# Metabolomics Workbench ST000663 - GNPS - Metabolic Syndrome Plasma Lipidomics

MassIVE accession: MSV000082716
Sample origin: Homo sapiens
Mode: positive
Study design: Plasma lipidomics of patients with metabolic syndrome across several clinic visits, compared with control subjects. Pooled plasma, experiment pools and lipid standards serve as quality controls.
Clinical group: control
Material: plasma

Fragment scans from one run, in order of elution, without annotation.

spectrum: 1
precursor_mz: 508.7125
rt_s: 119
| mass | abundance |
| :-: | :-: |
| 81.069 | 42 |
| 83.088 | 21 |
| 86.098 | 69 |
| 100.112 | 32 |
| 101.066 | 24 |
| 104.108 | 269 |
| 117.011 | 57 |
| 121.100 | 26 |
| 124.995 | 25 |
| 125.005 | 54 |
| 147.021 | 85 |
| 165.031 | 111 |
| 183.042 | 193 |
| 184.070 | 178 |
| 215.083 | 26 |
| 229.000 | 477 |
| 249.190 | 115 |
| 251.208 | 139 |
| 277.248 | 19 |
| 339.267 | 32 |
| 367.283 | 208 |
| 367.294 | 82 |
| 367.312 | 22 |
| 379.104 | 108 |
| 417.165 | 72 |
| 435.166 | 999 |
| 455.366 | 87 |
| 473.333 | 38 |
| 473.347 | 25 |
| 490.367 | 130 |
| 491.236 | 383 |
| 491.273 | 26 |
| 491.370 | 201 |
//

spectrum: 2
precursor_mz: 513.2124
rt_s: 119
| mass | abundance |
| :-: | :-: |
| 104.107 | 12 |
| 184.073 | 66 |
| 185.077 | 31 |
| 186.078 | 21 |
| 250.985 | 12 |
| 327.278 | 10 |
| 393.185 | 12 |
| 455.695 | 14 |
| 457.149 | 999 |
| 475.157 | 13 |
| 494.331 | 11 |
| 494.365 | 22 |
| 510.340 | 18 |
| 513.213 | 244 |
//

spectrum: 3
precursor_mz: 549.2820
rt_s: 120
| mass | abundance |
| :-: | :-: |
| 59.063 | 159 |
| 86.100 | 11 |
| 104.107 | 38 |
| 119.085 | 22 |
| 120.088 | 12 |
| 125.001 | 7 |
| 184.072 | 77 |
| 185.072 | 21 |
| 397.189 | 17 |
| 397.215 | 7 |
| 412.184 | 22 |
| 435.167 | 19 |
| 435.185 | 8 |
| 489.237 | 8 |
| 490.239 | 62 |
| 492.364 | 8 |
| 511.279 | 8 |
| 530.355 | 8 |
| 530.371 | 10 |
| 531.266 | 34 |
| 531.366 | 18 |
| 532.274 | 161 |
| 547.599 | 9 |
| 549.289 | 999 |
//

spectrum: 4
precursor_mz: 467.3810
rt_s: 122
| mass | abundance |
| :-: | :-: |
| 59.063 | 188 |
| 81.075 | 44 |
| 109.102 | 41 |
| 121.103 | 25 |
| 123.120 | 25 |
| 147.118 | 24 |
| 149.094 | 27 |
| 150.131 | 28 |
| 183.112 | 30 |
| 189.164 | 27 |
| 195.144 | 31 |
| 205.157 | 32 |
| 255.211 | 27 |
| 259.021 | 27 |
| 260.005 | 27 |
| 278.238 | 28 |
| 279.230 | 157 |
| 280.239 | 146 |
| 300.203 | 29 |
| 334.284 | 54 |
| 386.350 | 124 |
| 387.320 | 33 |
| 390.346 | 105 |
| 396.335 | 165 |
| 403.354 | 48 |
| 404.360 | 999 |
| 411.132 | 34 |
| 414.346 | 480 |
| 423.172 | 40 |
| 430.977 | 35 |
| 431.363 | 125 |
| 432.353 | 677 |
| 449.350 | 54 |
| 449.368 | 62 |
| 450.363 | 453 |
| 467.384 | 971 |
//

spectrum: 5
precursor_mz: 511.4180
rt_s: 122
| mass | abundance |
| :-: | :-: |
| 86.097 | 47 |
| 104.108 | 224 |
| 105.110 | 63 |
| 125.000 | 59 |
| 166.063 | 19 |
| 184.073 | 999 |
| 185.076 | 290 |
| 258.110 | 21 |
| 327.291 | 18 |
| 328.293 | 64 |
| 434.273 | 28 |
| 493.347 | 459 |
| 509.722 | 41 |
//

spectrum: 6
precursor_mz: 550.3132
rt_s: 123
| mass | abundance |
| :-: | :-: |
| 59.063 | 90 |
| 86.096 | 20 |
| 104.106 | 34 |
| 119.086 | 365 |
| 120.089 | 103 |
| 121.089 | 24 |
| 129.055 | 18 |
| 131.085 | 29 |
| 133.068 | 118 |
| 184.074 | 189 |
| 185.076 | 20 |
| 207.119 | 23 |
| 228.988 | 16 |
| 229.007 | 41 |
| 235.149 | 124 |
| 237.163 | 356 |
| 252.153 | 34 |
| 264.128 | 35 |
| 265.129 | 44 |
| 279.118 | 18 |
| 279.134 | 18 |
| 309.116 | 19 |
| 309.137 | 80 |
| 335.177 | 20 |
| 377.081 | 31 |
| 398.198 | 19 |
| 399.199 | 21 |
| 413.199 | 49 |
| 433.143 | 22 |
| 433.164 | 56 |
| 435.185 | 39 |
| 491.231 | 188 |
| 532.283 | 115 |
| 532.316 | 50 |
| 533.223 | 37 |
| 533.282 | 999 |
//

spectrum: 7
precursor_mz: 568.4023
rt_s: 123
| mass | abundance |
| :-: | :-: |
| 104.107 | 27 |
| 184.074 | 132 |
| 433.275 | 11 |
| 447.271 | 17 |
| 448.288 | 12 |
| 492.345 | 73 |
| 508.727 | 14 |
| 510.354 | 999 |
| 533.460 | 18 |
| 568.405 | 132 |
//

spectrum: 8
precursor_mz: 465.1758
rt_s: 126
| mass | abundance |
| :-: | :-: |
| 113.002 | 60 |
| 195.040 | 148 |
| 213.050 | 368 |
| 213.076 | 36 |
| 225.062 | 219 |
| 230.142 | 148 |
| 259.008 | 536 |
| 259.019 | 105 |
| 283.039 | 328 |
| 409.119 | 49 |
| 465.181 | 999 |
//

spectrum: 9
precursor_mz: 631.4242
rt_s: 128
| mass | abundance |
| :-: | :-: |
| 100.113 | 341 |
| 119.085 | 467 |
| 120.088 | 139 |
| 133.065 | 192 |
| 134.068 | 67 |
| 143.115 | 69 |
| 235.150 | 110 |
| 263.130 | 126 |
| 264.129 | 97 |
| 335.187 | 56 |
| 336.110 | 79 |
| 353.189 | 46 |
| 382.038 | 36 |
| 396.180 | 37 |
| 397.202 | 114 |
| 398.195 | 164 |
| 401.827 | 37 |
| 412.175 | 104 |
| 517.310 | 42 |
| 531.272 | 206 |
| 532.280 | 999 |
| 533.350 | 114 |
| 613.435 | 61 |
| 614.356 | 76 |
//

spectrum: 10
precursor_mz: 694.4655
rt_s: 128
| mass | abundance |
| :-: | :-: |
| 86.094 | 13 |
| 184.073 | 189 |
| 185.077 | 6 |
| 433.150 | 13 |
| 579.531 | 125 |
| 588.306 | 25 |
| 590.307 | 10 |
| 591.286 | 15 |
| 634.267 | 26 |
| 634.278 | 10 |
| 634.303 | 43 |
| 634.379 | 34 |
| 634.442 | 158 |
| 635.334 | 10 |
| 651.459 | 5 |
| 652.454 | 16 |
| 677.362 | 21 |
| 677.505 | 11 |
| 694.462 | 999 |
//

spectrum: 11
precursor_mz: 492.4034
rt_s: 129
| mass | abundance |
| :-: | :-: |
| 57.073 | 23 |
| 85.075 | 28 |
| 123.119 | 33 |
| 135.113 | 35 |
| 173.136 | 53 |
| 175.150 | 40 |
| 183.041 | 68 |
| 183.056 | 27 |
| 184.072 | 54 |
| 191.180 | 56 |
| 215.174 | 15 |
| 223.170 | 75 |
| 229.006 | 91 |
| 251.043 | 278 |
| 251.186 | 24 |
| 251.207 | 143 |
| 307.106 | 297 |
| 313.206 | 36 |
| 363.170 | 936 |
| 378.077 | 39 |
| 380.084 | 20 |
| 411.096 | 61 |
| 419.234 | 625 |
| 433.155 | 63 |
| 436.142 | 63 |
| 436.165 | 165 |
| 436.181 | 121 |
| 437.240 | 42 |
| 439.349 | 259 |
| 457.359 | 129 |
| 457.386 | 64 |
| 475.295 | 999 |
| 475.374 | 358 |
| 475.397 | 44 |
//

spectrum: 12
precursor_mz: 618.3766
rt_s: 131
| mass | abundance |
| :-: | :-: |
| 88.079 | 8 |
| 88.113 | 284 |
| 531.274 | 22 |
| 616.378 | 8 |
| 618.375 | 999 |
//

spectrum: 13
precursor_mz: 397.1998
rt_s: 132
| mass | abundance |
| :-: | :-: |
| 107.089 | 23 |
| 119.086 | 545 |
| 135.083 | 51 |
| 149.021 | 240 |
| 199.113 | 154 |
| 261.149 | 106 |
| 263.129 | 213 |
| 295.199 | 75 |
| 296.193 | 113 |
| 314.225 | 39 |
| 356.214 | 165 |
| 397.199 | 999 |
//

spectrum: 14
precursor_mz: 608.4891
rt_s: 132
| mass | abundance |
| :-: | :-: |
| 104.108 | 66 |
| 119.087 | 93 |
| 146.981 | 81 |
| 151.144 | 35 |
| 184.072 | 463 |
| 277.210 | 32 |
| 277.220 | 63 |
| 279.232 | 313 |
| 279.259 | 32 |
| 293.206 | 49 |
| 293.220 | 49 |
| 295.236 | 147 |
| 320.211 | 34 |
| 356.210 | 54 |
| 387.317 | 56 |
| 401.334 | 248 |
| 444.322 | 201 |
| 471.159 | 124 |
| 488.313 | 46 |
| 488.335 | 126 |
| 489.278 | 175 |
| 492.313 | 42 |
| 506.318 | 86 |
| 512.202 | 65 |
| 519.403 | 43 |
| 537.408 | 88 |
| 537.437 | 110 |
| 545.450 | 96 |
| 546.346 | 296 |
| 548.358 | 999 |
| 555.438 | 347 |
| 573.446 | 604 |
| 591.330 | 93 |
| 591.363 | 139 |
| 591.453 | 706 |
| 591.485 | 320 |
//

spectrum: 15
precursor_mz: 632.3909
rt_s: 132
| mass | abundance |
| :-: | :-: |
| 100.114 | 24 |
| 102.128 | 391 |
| 175.016 | 7 |
| 264.126 | 11 |
| 352.178 | 8 |
| 353.212 | 9 |
| 354.207 | 8 |
| 355.075 | 5 |
| 486.196 | 9 |
| 531.261 | 6 |
| 532.257 | 26 |
| 533.279 | 38 |
| 574.412 | 23 |
| 591.377 | 23 |
| 632.391 | 999 |
//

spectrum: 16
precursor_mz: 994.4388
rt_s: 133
| mass | abundance |
| :-: | :-: |
| 104.107 | 13 |
| 335.176 | 30 |
| 377.090 | 180 |
| 377.115 | 18 |
| 433.151 | 582 |
| 488.243 | 15 |
| 489.218 | 999 |
| 506.239 | 293 |
| 506.259 | 46 |
| 525.370 | 26 |
| 543.825 | 16 |
| 545.264 | 16 |
| 546.357 | 54 |
| 719.413 | 25 |
| 865.266 | 81 |
| 865.293 | 102 |
| 865.318 | 14 |
| 865.578 | 27 |
| 921.352 | 49 |
| 921.380 | 93 |
| 934.251 | 21 |
| 977.412 | 185 |
| 994.432 | 28 |
//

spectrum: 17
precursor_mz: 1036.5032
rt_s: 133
| mass | abundance |
| :-: | :-: |
| 119.086 | 36 |
| 263.125 | 14 |
| 307.115 | 27 |
| 397.199 | 55 |
| 411.182 | 34 |
| 489.213 | 13 |
| 531.273 | 999 |
| 548.298 | 379 |
| 1036.507 | 267 |
//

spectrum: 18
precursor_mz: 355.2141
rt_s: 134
| mass | abundance |
| :-: | :-: |
| 295.194 | 999 |
| 313.205 | 468 |
| 314.206 | 17 |
| 331.212 | 43 |
//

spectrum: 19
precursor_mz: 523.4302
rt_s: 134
| mass | abundance |
| :-: | :-: |
| 59.062 | 60 |
| 83.086 | 24 |
| 95.084 | 25 |
| 104.103 | 27 |
| 104.112 | 27 |
| 184.073 | 999 |
| 185.075 | 71 |
| 223.162 | 117 |
| 224.941 | 156 |
| 235.160 | 359 |
| 343.134 | 145 |
| 371.276 | 100 |
| 389.332 | 205 |
| 445.152 | 165 |
| 463.162 | 112 |
| 463.266 | 504 |
| 463.316 | 168 |
| 481.183 | 57 |
| 487.404 | 690 |
| 487.425 | 86 |
| 505.234 | 59 |
| 505.347 | 410 |
| 505.421 | 744 |
| 505.446 | 117 |
| 523.430 | 885 |
//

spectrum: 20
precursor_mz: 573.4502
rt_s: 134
| mass | abundance |
| :-: | :-: |
| 95.086 | 11 |
| 240.101 | 23 |
| 256.965 | 62 |
| 289.133 | 13 |
| 293.229 | 13 |
| 295.197 | 13 |
| 295.243 | 45 |
| 313.199 | 13 |
| 317.175 | 13 |
| 453.183 | 999 |
| 453.315 | 24 |
| 457.142 | 32 |
| 469.322 | 48 |
| 471.190 | 607 |
| 487.263 | 33 |
| 495.313 | 45 |
| 513.204 | 181 |
| 513.244 | 25 |
| 513.323 | 464 |
| 531.329 | 112 |
| 531.341 | 33 |
| 543.344 | 220 |
| 543.840 | 17 |
| 546.342 | 35 |
| 555.431 | 92 |
| 555.457 | 17 |
| 571.399 | 36 |
| 573.444 | 432 |
//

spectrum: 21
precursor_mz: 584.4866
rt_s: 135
| mass | abundance |
| :-: | :-: |
| 81.071 | 34 |
| 109.099 | 30 |
| 157.122 | 24 |
| 184.073 | 141 |
| 184.086 | 39 |
| 245.225 | 30 |
| 251.203 | 289 |
| 263.241 | 47 |
| 277.208 | 48 |
| 279.229 | 248 |
| 279.243 | 32 |
| 315.247 | 68 |
| 328.121 | 69 |
| 341.294 | 35 |
| 371.221 | 83 |
| 371.234 | 55 |
| 391.405 | 57 |
| 419.338 | 137 |
| 464.165 | 83 |
| 485.434 | 63 |
| 503.445 | 43 |
| 524.184 | 88 |
| 525.363 | 66 |
| 525.379 | 44 |
| 526.376 | 392 |
| 526.418 | 66 |
| 531.427 | 166 |
| 531.453 | 132 |
| 549.436 | 167 |
| 549.450 | 34 |
| 549.482 | 90 |
| 554.341 | 68 |
| 566.430 | 137 |
| 567.459 | 466 |
| 567.484 | 68 |
| 584.483 | 999 |
//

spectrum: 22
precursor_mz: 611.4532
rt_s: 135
| mass | abundance |
| :-: | :-: |
| 125.096 | 11 |
| 184.073 | 25 |
| 277.217 | 26 |
| 279.233 | 19 |
| 280.237 | 32 |
| 294.262 | 21 |
| 295.192 | 999 |
| 296.226 | 16 |
| 313.203 | 503 |
| 313.238 | 11 |
| 331.212 | 42 |
| 348.187 | 14 |
| 355.214 | 113 |
| 373.222 | 35 |
| 373.239 | 25 |
| 390.341 | 10 |
| 404.350 | 18 |
| 491.135 | 21 |
| 524.370 | 24 |
| 549.696 | 30 |
| 551.341 | 15 |
| 551.428 | 966 |
| 553.252 | 52 |
| 557.446 | 20 |
| 558.444 | 27 |
| 558.471 | 16 |
| 569.443 | 124 |
| 576.463 | 80 |
| 593.477 | 27 |
| 594.475 | 132 |
| 611.450 | 188 |
//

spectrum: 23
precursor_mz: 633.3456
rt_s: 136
| mass | abundance |
| :-: | :-: |
| 102.127 | 292 |
| 103.090 | 89 |
| 103.128 | 44 |
| 119.083 | 65 |
| 256.964 | 150 |
| 281.239 | 63 |
| 299.137 | 46 |
| 373.228 | 91 |
| 377.187 | 55 |
| 377.210 | 127 |
| 453.184 | 815 |
| 471.191 | 366 |
| 475.318 | 102 |
| 513.203 | 198 |
| 513.243 | 106 |
| 513.321 | 198 |
| 531.276 | 108 |
| 531.303 | 216 |
| 537.109 | 65 |
| 571.595 | 45 |
| 573.257 | 209 |
| 573.283 | 67 |
| 573.333 | 396 |
| 573.411 | 999 |
| 591.274 | 91 |
| 591.422 | 418 |
| 591.440 | 160 |
| 615.406 | 70 |
| 615.430 | 47 |
| 615.447 | 178 |
//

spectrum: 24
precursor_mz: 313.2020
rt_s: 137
| mass | abundance |
| :-: | :-: |
| 56.967 | 22 |
| 91.056 | 220 |
| 109.101 | 20 |
| 149.024 | 266 |
| 205.083 | 92 |
| 221.182 | 29 |
| 277.227 | 43 |
| 295.196 | 999 |
| 313.202 | 260 |
//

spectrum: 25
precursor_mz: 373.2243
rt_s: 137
| mass | abundance |
| :-: | :-: |
| 95.092 | 13 |
| 119.086 | 29 |
| 120.088 | 29 |
| 147.116 | 16 |
| 295.195 | 999 |
| 313.204 | 378 |
| 315.171 | 70 |
| 331.212 | 48 |
| 355.221 | 211 |
| 356.112 | 174 |
| 356.235 | 99 |
| 373.225 | 51 |
//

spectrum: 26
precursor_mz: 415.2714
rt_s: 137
| mass | abundance |
| :-: | :-: |
| 98.977 | 17 |
| 119.087 | 31 |
| 158.990 | 12 |
| 295.193 | 999 |
| 303.076 | 51 |
| 313.026 | 11 |
| 313.203 | 482 |
| 313.391 | 11 |
| 331.217 | 71 |
| 355.214 | 287 |
| 373.230 | 144 |
//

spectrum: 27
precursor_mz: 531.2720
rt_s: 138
| mass | abundance |
| :-: | :-: |
| 91.055 | 13 |
| 104.103 | 10 |
| 117.070 | 24 |
| 119.085 | 634 |
| 129.053 | 12 |
| 133.065 | 109 |
| 133.099 | 10 |
| 135.082 | 14 |
| 151.087 | 11 |
| 157.100 | 11 |
| 161.014 | 19 |
| 177.092 | 23 |
| 235.148 | 37 |
| 237.158 | 17 |
| 243.101 | 56 |
| 245.114 | 10 |
| 261.113 | 7 |
| 263.121 | 30 |
| 263.133 | 21 |
| 279.124 | 22 |
| 307.117 | 54 |
| 307.159 | 8 |
| 341.303 | 24 |
| 347.344 | 29 |
| 397.199 | 90 |
| 411.179 | 48 |
| 427.271 | 9 |
| 471.290 | 17 |
| 471.310 | 36 |
| 472.307 | 35 |
| 472.321 | 7 |
| 472.339 | 14 |
| 513.324 | 15 |
| 529.581 | 10 |
| 531.269 | 999 |
//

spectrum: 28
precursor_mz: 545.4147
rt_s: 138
| mass | abundance |
| :-: | :-: |
| 81.034 | 6 |
| 133.063 | 30 |
| 184.074 | 8 |
| 411.172 | 6 |
| 411.203 | 19 |
| 441.301 | 39 |
| 468.159 | 7 |
| 485.253 | 20 |
| 486.266 | 34 |
| 527.411 | 85 |
| 528.337 | 49 |
| 528.357 | 7 |
| 545.414 | 999 |
//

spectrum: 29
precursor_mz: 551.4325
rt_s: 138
| mass | abundance |
| :-: | :-: |
| 59.063 | 36 |
| 119.085 | 289 |
| 120.088 | 105 |
| 129.057 | 21 |
| 132.088 | 14 |
| 133.064 | 76 |
| 134.069 | 52 |
| 135.080 | 40 |
| 146.109 | 17 |
| 146.981 | 15 |
| 184.072 | 41 |
| 185.079 | 31 |
| 196.122 | 21 |
| 235.149 | 41 |
| 236.149 | 45 |
| 237.164 | 247 |
| 238.167 | 241 |
| 279.123 | 56 |
| 280.127 | 76 |
| 295.191 | 333 |
| 297.132 | 41 |
| 298.139 | 81 |
| 309.134 | 80 |
| 310.137 | 48 |
| 313.191 | 16 |
| 313.202 | 115 |
| 400.209 | 49 |
| 400.233 | 18 |
| 413.195 | 19 |
| 414.191 | 67 |
| 414.206 | 64 |
| 417.201 | 19 |
| 439.142 | 19 |
| 533.378 | 28 |
| 534.288 | 999 |
| 551.428 | 223 |
//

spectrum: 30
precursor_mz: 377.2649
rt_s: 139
| mass | abundance |
| :-: | :-: |
| 98.976 | 84 |
| 196.916 | 67 |
| 214.954 | 31 |
| 256.963 | 808 |
| 274.975 | 263 |
| 292.983 | 9 |
| 295.196 | 55 |
| 313.205 | 9 |
| 316.980 | 10 |
| 317.176 | 10 |
| 317.195 | 19 |
| 342.275 | 20 |
| 377.265 | 999 |
//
